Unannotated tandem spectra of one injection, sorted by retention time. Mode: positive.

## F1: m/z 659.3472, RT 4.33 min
# mz int
129.101 10
143.110 10
161.115 12
171.120 11
177.114 23
185.164 100
186.168 17
213.158 47
303.168 24
350.145 10
371.226 15
411.241 9
452.247 15
657.148 10

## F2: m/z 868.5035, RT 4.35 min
# mz int
133.085 4
157.082 3
177.110 5
303.169 3
313.234 2
339.157 2
353.184 2
371.233 3
406.152 3
418.224 2
568.208 2
613.224 4
637.837 2
868.505 100

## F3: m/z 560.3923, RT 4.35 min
# mz int
130.052 8
136.074 14
170.058 10
180.100 21
181.110 9
199.173 7
227.173 9
256.143 10
263.137 8
316.126 11
326.239 9
331.224 7
417.201 7
560.388 100

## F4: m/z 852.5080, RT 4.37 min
# mz int
180.102 1
188.068 1
262.116 1
281.144 1
303.171 3
304.174 1
344.220 1
395.188 1
464.187 1
487.241 1
502.222 2
531.192 1
554.178 2
852.505 100

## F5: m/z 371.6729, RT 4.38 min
# mz int
124.075 9
138.089 23
179.092 7
180.100 100
181.103 14
289.093 9
299.098 62
300.100 13
301.153 11
302.158 9
303.166 23
317.108 89
318.113 21
353.050 17

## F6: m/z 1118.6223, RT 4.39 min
# mz int
303.168 5
425.308 8
531.251 100
532.251 28
533.254 5
560.366 5
588.368 11
591.312 5
694.310 15
695.322 6
744.353 5
793.383 6
972.549 7
1118.621 57

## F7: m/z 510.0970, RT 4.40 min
# mz int
94.052 24
95.058 10
168.071 9
169.078 13
184.085 35
185.093 17
234.043 39
235.048 5
249.054 100
250.060 9
260.116 18
261.122 13
266.034 22
276.109 5

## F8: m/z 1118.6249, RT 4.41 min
# mz int
284.136 4
303.181 4
425.316 5
442.196 4
475.287 5
531.253 100
532.256 26
588.360 8
591.312 11
694.308 8
695.315 8
793.392 6
972.545 5
1118.623 46

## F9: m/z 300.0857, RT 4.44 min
# mz int
91.055 16
92.060 8
100.073 5
110.060 5
119.050 41
121.087 6
135.119 6
137.100 4
147.044 100
148.048 9
152.034 6
194.095 4
227.067 4
257.123 7

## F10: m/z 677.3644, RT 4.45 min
# mz int
171.147 22
180.103 22
199.140 20
202.086 14
219.110 42
220.113 13
301.068 11
303.165 15
316.164 100
317.163 15
462.259 12
479.228 13
554.220 15
677.361 12

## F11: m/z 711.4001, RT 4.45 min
# mz int
199.143 11
199.183 30
213.156 14
227.173 100
228.178 25
303.172 17
326.241 92
327.242 27
397.306 11
425.311 49
426.313 16
450.250 10
489.305 17
588.379 17

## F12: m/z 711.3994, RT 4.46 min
# mz int
199.180 37
227.175 100
228.177 18
312.224 8
326.244 81
327.247 18
362.204 8
397.318 13
425.313 31
475.290 10
489.307 19
560.377 9
588.377 23
711.410 8

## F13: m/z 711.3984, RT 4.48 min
# mz int
199.143 15
199.179 40
227.173 100
228.175 11
326.241 84
327.244 18
362.205 10
397.314 12
425.307 41
426.311 9
475.284 10
489.304 15
588.372 20
711.396 9

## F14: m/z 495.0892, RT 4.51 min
# mz int
94.054 12
132.077 11
168.064 14
169.073 100
180.102 28
227.176 15
233.041 32
272.104 62
273.113 16
274.117 17
304.096 25
317.108 11
381.108 18
495.087 43

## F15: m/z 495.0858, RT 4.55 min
# mz int
169.075 19
180.102 37
227.176 8
233.031 10
272.104 24
273.106 14
304.088 19
370.070 8
424.274 10
431.121 10
441.306 32
459.316 25
477.325 11
495.083 100

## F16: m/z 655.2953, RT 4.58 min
# mz int
204.089 5
316.121 6
329.146 5
330.153 11
331.165 10
345.138 22
358.149 52
359.158 100
360.161 20
454.232 5
456.172 5
470.189 5
482.225 44
483.228 7

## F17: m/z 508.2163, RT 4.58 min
# mz int
130.063 8
243.087 9
244.093 100
245.098 16
246.110 4
255.088 4
257.103 7
371.127 4
372.140 8
377.145 4
379.161 37
380.164 6
506.199 7

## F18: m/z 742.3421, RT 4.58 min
# mz int
129.103 5
180.102 16
181.110 5
301.065 8
301.154 100
302.155 22
303.170 30
317.112 34
318.116 5
442.192 15
450.178 6
494.188 14
495.196 7
617.259 9

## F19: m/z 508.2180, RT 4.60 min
# mz int
130.065 10
180.102 4
243.084 9
244.094 100
245.098 17
257.105 4
379.159 30
380.164 6
506.199 3

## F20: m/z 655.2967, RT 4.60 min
# mz int
162.113 12
180.099 12
198.020 7
204.085 10
330.155 6
331.161 9
345.142 26
357.143 17
358.150 46
359.158 100
360.165 19
482.226 32
483.227 8
531.155 6

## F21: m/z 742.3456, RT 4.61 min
# mz int
136.074 18
165.020 9
180.102 21
258.108 12
301.067 12
301.153 100
302.157 27
303.170 19
317.116 46
426.241 11
442.196 11
446.254 10
452.181 9
617.264 9

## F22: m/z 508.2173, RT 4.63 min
# mz int
86.094 4
124.078 3
185.075 3
243.084 9
244.094 100
245.097 15
246.097 3
257.100 10
378.153 3
379.159 21
380.161 4
506.366 4

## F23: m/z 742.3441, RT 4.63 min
# mz int
102.056 9
180.101 25
258.108 9
301.070 41
301.153 63
302.153 12
303.171 23
317.113 100
318.116 24
426.250 9
442.197 13
452.180 9
494.188 27
589.302 11

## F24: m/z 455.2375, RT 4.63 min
# mz int
181.119 11
185.131 14
204.097 18
210.061 16
227.174 11
256.129 14
283.075 14
319.161 90
343.164 100
392.163 13
434.165 11
435.175 19
452.187 11
453.308 13

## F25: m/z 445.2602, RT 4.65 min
# mz int
86.098 13
136.074 28
159.090 14
180.103 10
185.164 11
188.068 44
189.072 10
199.142 13
199.178 58
205.094 24
213.159 17
227.173 76
302.147 100
326.244 39

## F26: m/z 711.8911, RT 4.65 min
# mz int
166.084 43
199.177 57
227.175 100
230.105 18
306.142 24
323.168 19
326.240 90
397.313 21
425.309 45
426.308 19
475.289 36
489.308 25
588.374 49
589.367 28

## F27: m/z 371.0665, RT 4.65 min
# mz int
124.073 11
166.085 18
174.104 9
195.042 100
196.042 9
197.059 13
229.050 11
241.127 9
259.083 14
287.082 11
299.102 25
317.114 8
345.063 8
353.063 33

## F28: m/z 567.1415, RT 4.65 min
# mz int
180.103 12
186.099 7
261.111 62
262.116 49
263.125 12
279.074 15
303.175 7
427.148 8
445.164 21
485.165 20
486.168 7
549.132 100
550.136 29
567.144 32

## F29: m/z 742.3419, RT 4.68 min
# mz int
273.161 9
299.136 16
301.068 6
303.168 7
317.110 24
318.113 8
408.192 7
452.182 20
453.188 6
494.190 42
495.198 30
617.262 17
618.265 7
742.341 100

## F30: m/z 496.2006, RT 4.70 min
# mz int
119.086 5
124.075 5
133.101 4
166.088 3
180.101 100
181.101 12
302.161 5
303.169 29
304.177 6
390.134 3
407.151 3

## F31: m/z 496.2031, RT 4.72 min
# mz int
124.075 11
180.100 100
181.102 27
299.141 15
301.153 7
303.167 60
305.171 8
317.106 9
318.111 10
373.178 7
385.189 7
390.147 9
407.133 9
441.126 11

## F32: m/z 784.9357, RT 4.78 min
# mz int
199.180 25
227.174 92
228.175 11
326.242 100
327.245 18
397.316 19
425.309 70
426.312 17
475.291 18
489.304 29
560.381 13
588.376 56
589.375 17
784.934 30

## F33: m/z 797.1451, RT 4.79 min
# mz int
381.063 23
382.066 4
399.074 100
400.077 22
401.077 6

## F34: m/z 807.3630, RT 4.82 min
# mz int
381.060 14
382.062 3
399.070 100
400.075 20
401.072 8

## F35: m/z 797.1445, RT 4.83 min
# mz int
381.062 22
382.065 5
399.072 100
400.075 22
401.072 6

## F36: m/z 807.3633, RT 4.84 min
# mz int
381.060 13
382.063 3
399.073 100
400.077 20
401.069 7

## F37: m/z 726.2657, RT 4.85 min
# mz int
163.043 7
165.018 11
183.025 8
285.076 38
305.115 7
317.112 100
318.107 18
340.101 7
379.173 8
389.144 7
399.077 20
400.085 8
442.188 9
589.188 7

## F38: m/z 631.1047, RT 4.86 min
# mz int
391.116 100
392.122 22
393.229 7
409.128 58
410.130 20
473.097 9
485.171 34
486.167 15
487.171 6
549.137 14
550.135 13
567.145 6
613.103 7
631.099 27

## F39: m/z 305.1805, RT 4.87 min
# mz int
134.037 5
137.060 9
145.028 6
149.060 10
151.037 5
153.018 100
154.022 12
163.042 10
177.054 80
178.057 16
179.032 11
180.099 7
219.064 4
303.082 13

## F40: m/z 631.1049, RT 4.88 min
# mz int
257.091 5
391.116 100
392.121 22
393.125 6
409.128 51
410.131 18
455.081 5
473.100 8
485.174 34
486.179 10
549.133 22
550.136 6
567.143 6
631.109 17

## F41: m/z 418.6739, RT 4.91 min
# mz int
156.012 20
184.085 8
249.053 10
250.064 100
251.065 16
252.062 13
294.137 10
297.120 18
299.136 7
320.124 12
356.134 9
360.206 22
390.182 26
404.196 16

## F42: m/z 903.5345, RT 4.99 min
# mz int
219.112 6
227.175 7
316.164 100
317.168 19
326.241 14
425.310 14
475.292 8
479.225 27
480.225 7
489.304 13
560.379 8
588.371 25
589.378 7
903.529 7

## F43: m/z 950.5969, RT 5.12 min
# mz int
136.041 4
140.067 7
337.252 21
490.291 100
491.295 53
492.303 13
507.280 4
508.303 85
509.309 34
526.314 50
527.321 18
544.324 72
545.331 23
546.331 11

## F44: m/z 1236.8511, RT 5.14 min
# mz int
353.244 4
389.266 10
407.275 30
408.281 8
424.303 100
425.306 26
426.314 4
813.548 23
814.551 14
815.561 4
830.576 26
831.577 14
835.531 5

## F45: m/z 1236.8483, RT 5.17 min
# mz int
335.242 4
407.275 61
408.284 17
424.302 100
425.305 23
426.312 8
429.260 21
813.547 18
814.551 8
815.555 4
830.576 34
831.584 10
832.587 4
835.531 11

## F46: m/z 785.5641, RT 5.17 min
# mz int
287.140 3
361.281 54
362.283 13
365.314 13
379.292 100
380.297 23
381.295 3

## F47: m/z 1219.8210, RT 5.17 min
# mz int
155.070 6
275.117 4
353.251 6
363.161 4
389.265 17
390.269 6
407.275 100
408.282 6
424.306 4
429.264 4
446.321 5
800.386 5
813.551 14
814.546 12

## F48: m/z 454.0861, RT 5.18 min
# mz int
273.052 9
291.059 10
300.149 6
325.249 6
344.058 6
372.056 6
373.040 6
400.053 59
401.049 23
402.067 7
418.063 100
419.065 18
436.078 26
437.085 9

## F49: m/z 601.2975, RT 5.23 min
# mz int
166.082 11
287.139 14
299.134 22
344.171 21
346.187 22
404.190 39
418.211 15
433.231 10
448.217 10
459.213 16
476.214 100
477.220 82
478.228 68
479.235 20

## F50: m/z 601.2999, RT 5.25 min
# mz int
311.140 18
340.077 43
344.174 16
346.190 24
404.194 25
405.195 13
418.213 21
476.128 24
476.215 100
477.139 29
477.219 95
478.230 52
479.239 20
601.302 13

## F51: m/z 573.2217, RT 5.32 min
# mz int
115.086 8
178.168 8
180.104 17
209.086 11
328.080 16
329.083 100
330.089 12
357.276 23
448.143 12
449.145 64
450.143 39
451.163 12
454.167 8
554.272 8

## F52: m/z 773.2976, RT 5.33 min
# mz int
225.078 7
229.195 5
297.118 5
311.135 21
442.199 7
455.148 5
467.196 4
473.162 6
591.309 5
597.264 100
598.266 36
599.278 10
755.290 10
773.293 26

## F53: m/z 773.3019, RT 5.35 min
# mz int
297.117 11
311.130 5
313.145 4
442.209 6
597.267 100
598.273 49
599.272 9
737.253 3
755.285 4
773.298 23

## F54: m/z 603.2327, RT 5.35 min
# mz int
177.052 13
328.080 48
329.089 91
330.096 26
404.199 21
406.133 32
453.166 17
476.219 38
477.228 29
478.154 13
479.157 100
480.160 74
601.301 14
603.233 58

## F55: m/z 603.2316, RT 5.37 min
# mz int
299.135 44
328.080 43
329.086 74
330.090 27
360.205 12
406.124 13
418.213 14
427.190 10
476.216 31
477.225 28
478.229 12
479.155 100
480.161 35
603.235 20

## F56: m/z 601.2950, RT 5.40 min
# mz int
285.113 6
299.137 100
300.143 19
328.079 6
329.088 14
360.206 8
404.198 7
418.211 8
433.231 11
476.218 62
477.223 35
478.224 17
479.155 16
601.301 8

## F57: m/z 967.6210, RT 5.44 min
# mz int
524.299 18
525.303 7
542.309 100
543.312 33
544.317 6
559.335 7
564.292 5

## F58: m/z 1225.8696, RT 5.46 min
# mz int
355.262 9
373.272 36
374.276 9
391.283 5
799.571 11
800.572 5
817.580 100
818.583 53
819.586 14

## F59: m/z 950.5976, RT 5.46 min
# mz int
353.246 8
371.257 3
389.270 4
506.290 7
524.300 28
525.303 8
540.387 3
542.310 100
543.314 35
544.319 6

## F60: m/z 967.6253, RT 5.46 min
# mz int
506.281 4
524.295 12
525.298 5
540.328 3
542.304 100
543.308 32
544.310 5
559.333 8
564.283 6

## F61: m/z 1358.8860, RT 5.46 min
# mz int
524.300 3
542.306 100
543.309 36
544.312 6
950.595 13
951.604 6

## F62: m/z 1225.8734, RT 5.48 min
# mz int
355.260 17
356.265 3
373.272 64
374.277 16
391.282 9
799.574 11
800.576 5
817.583 100
818.586 53
819.590 14

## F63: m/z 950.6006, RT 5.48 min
# mz int
132.101 7
335.231 4
353.244 6
355.255 4
389.266 7
488.279 4
506.287 6
508.316 4
524.298 29
525.305 9
540.386 5
542.309 100
543.314 30
544.318 5

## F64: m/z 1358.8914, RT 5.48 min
# mz int
155.068 6
167.068 6
235.115 5
249.138 5
426.329 9
540.296 16
542.310 100
542.389 5
543.311 27
544.322 13
545.322 8
856.542 10
857.538 7
950.595 13

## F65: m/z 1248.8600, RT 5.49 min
# mz int
373.271 20
426.321 58
427.324 51
428.325 13
431.275 50
817.585 23
818.586 56
819.592 37
820.589 16
835.619 28
836.622 21
839.567 100
840.574 62
841.572 15

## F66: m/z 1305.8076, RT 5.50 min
# mz int
155.068 17
426.326 12
489.234 62
490.234 28
491.217 11
817.566 12
839.562 68
840.563 24
841.574 13
861.547 20
897.521 100
898.528 41
899.521 52
900.536 12

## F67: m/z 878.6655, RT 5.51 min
# mz int
355.261 29
356.260 12
373.270 28
381.308 25
399.321 77
400.325 22
414.298 13
417.332 100
418.334 44
435.341 32
453.355 14
470.379 92
471.389 23
475.332 13

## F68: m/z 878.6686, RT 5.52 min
# mz int
355.262 33
373.271 40
381.313 33
399.322 78
400.326 14
417.336 100
418.339 41
432.310 18
435.345 17
453.353 16
470.382 76
471.385 19
472.301 18
475.339 14

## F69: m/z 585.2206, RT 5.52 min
# mz int
282.174 6
297.072 6
297.121 17
298.124 10
313.089 8
323.072 11
340.078 100
341.085 39
342.097 11
460.133 27
461.143 53
462.143 10
583.234 6
585.226 6

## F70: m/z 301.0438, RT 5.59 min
# mz int
153.043 8
181.037 7
193.040 10
199.052 9
209.031 35
210.044 5
221.031 8
228.060 4
237.027 21
238.029 5
265.021 100
266.028 15
267.027 4
283.033 14

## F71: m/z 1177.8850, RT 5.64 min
# mz int
357.275 100
358.279 25
375.286 78
376.291 21
749.562 15
750.569 9
767.570 11
768.578 7
785.586 13
786.591 9

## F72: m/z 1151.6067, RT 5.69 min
# mz int
490.291 24
491.291 7
508.302 20
509.310 9
526.311 45
527.317 15
544.322 100
545.326 39
546.333 8
1071.649 4

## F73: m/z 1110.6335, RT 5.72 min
# mz int
490.291 10
491.293 10
508.297 7
509.306 11
526.311 15
527.315 14
528.316 7
544.322 41
545.326 61
546.329 32
547.329 8
566.303 100
567.308 35
568.309 9

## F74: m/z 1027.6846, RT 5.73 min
# mz int
337.246 4
413.305 4
432.322 4
484.360 20
485.368 6
490.294 14
491.293 6
508.294 11
526.312 24
527.327 4
544.325 100
545.329 31
546.326 4
1010.668 3

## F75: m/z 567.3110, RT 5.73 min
# mz int
99.044 4
121.098 4
159.119 3
227.145 4
320.255 4
337.254 6
348.216 3
490.294 5
530.288 12
531.309 3
548.296 47
549.295 17
550.306 4
567.313 100

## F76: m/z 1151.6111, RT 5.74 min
# mz int
155.072 6
337.247 4
490.296 23
491.294 12
508.308 28
509.308 9
526.318 39
527.319 16
542.316 7
544.324 100
545.333 23
546.331 8
1071.647 5
1072.652 6

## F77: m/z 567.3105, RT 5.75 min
# mz int
97.067 7
123.080 6
180.107 7
199.155 10
243.064 6
257.186 8
393.204 6
431.270 5
448.221 6
530.286 13
548.299 57
549.302 14
565.413 7
567.312 100

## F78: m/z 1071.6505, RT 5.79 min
# mz int
423.363 19
472.345 40
490.298 27
491.295 20
508.308 36
508.366 100
509.365 39
526.312 20
527.308 34
530.343 48
531.356 19
544.327 94
545.323 22
1051.706 17

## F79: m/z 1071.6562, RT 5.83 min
# mz int
490.293 52
491.299 19
492.309 32
508.303 57
509.314 20
510.321 37
526.319 82
527.317 25
528.333 40
529.330 16
542.311 12
544.326 100
545.333 40
546.330 13

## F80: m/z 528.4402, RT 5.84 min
# mz int
135.144 38
147.146 41
149.162 34
161.165 44
163.144 28
175.183 49
177.163 66
201.203 50
215.223 38
218.124 30
236.139 100
321.322 36
339.335 59
492.409 69

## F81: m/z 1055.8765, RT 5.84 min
# mz int
339.338 4
492.411 85
493.414 30
494.417 5
510.425 65
511.428 20
512.434 3
528.439 100
529.444 32
530.447 7
1055.872 4

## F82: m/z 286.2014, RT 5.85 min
# mz int
100.098 9
115.078 75
116.080 9
131.079 8
135.072 54
136.075 7
143.076 40
144.081 8
159.076 7
171.078 33
173.096 19
201.096 100
202.101 20
203.099 5

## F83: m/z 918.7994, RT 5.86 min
# mz int
236.138 3
339.336 7
492.411 100
493.415 31
494.418 7
510.427 45
511.430 15
512.434 3
528.440 38
529.450 11

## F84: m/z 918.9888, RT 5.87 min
# mz int
339.405 8
492.510 100
493.515 33
494.520 4
510.529 48
511.533 13
528.546 39
529.550 13

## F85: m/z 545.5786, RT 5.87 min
# mz int
161.199 33
162.179 49
175.219 24
201.247 34
215.268 23
227.236 39
229.250 22
236.188 78
319.371 26
337.390 52
339.404 41
490.499 47
492.513 100
493.512 31

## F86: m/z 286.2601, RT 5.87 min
# mz int
112.120 9
115.101 100
117.116 7
135.099 79
143.107 52
144.109 7
159.108 13
171.115 48
172.118 6
173.134 10
198.139 7
201.137 71
202.139 16
203.148 8

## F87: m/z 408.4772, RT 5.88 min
# mz int
105.113 18
133.156 23
147.181 17
159.180 21
161.197 27
173.205 18
175.221 17
199.232 32
213.248 25
215.264 18
241.254 22
337.387 74
355.408 100
356.411 40

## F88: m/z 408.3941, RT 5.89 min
# mz int
133.126 14
145.129 17
147.146 20
157.133 15
159.148 23
173.167 30
175.184 16
199.188 26
213.207 30
247.219 19
319.303 26
337.320 73
355.334 100
356.340 28

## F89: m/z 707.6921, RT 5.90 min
# mz int
111.138 12
151.141 13
175.185 12
179.178 14
185.191 15
193.196 18
207.214 12
245.273 48
263.289 100
264.290 16
281.303 37
299.317 75
300.321 15
317.331 19

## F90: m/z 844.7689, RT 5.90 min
# mz int
165.157 11
171.168 13
183.174 10
217.240 10
245.276 20
263.290 29
264.289 11
281.301 38
299.319 100
300.325 27
317.330 17
417.423 11
492.412 62
493.407 10

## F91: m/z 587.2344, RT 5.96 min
# mz int
123.112 8
137.057 9
165.093 10
271.111 11
328.080 56
329.086 100
330.094 30
339.249 9
453.162 24
462.151 18
463.163 79
464.164 28
465.167 10
587.241 20

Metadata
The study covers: Homo sapiens, Bacteria
Instrument: Orbitrap Fusion
Preparation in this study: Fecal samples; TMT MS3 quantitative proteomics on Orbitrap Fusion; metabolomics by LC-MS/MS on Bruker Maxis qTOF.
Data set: UC Severity Multiomics MSV000082094
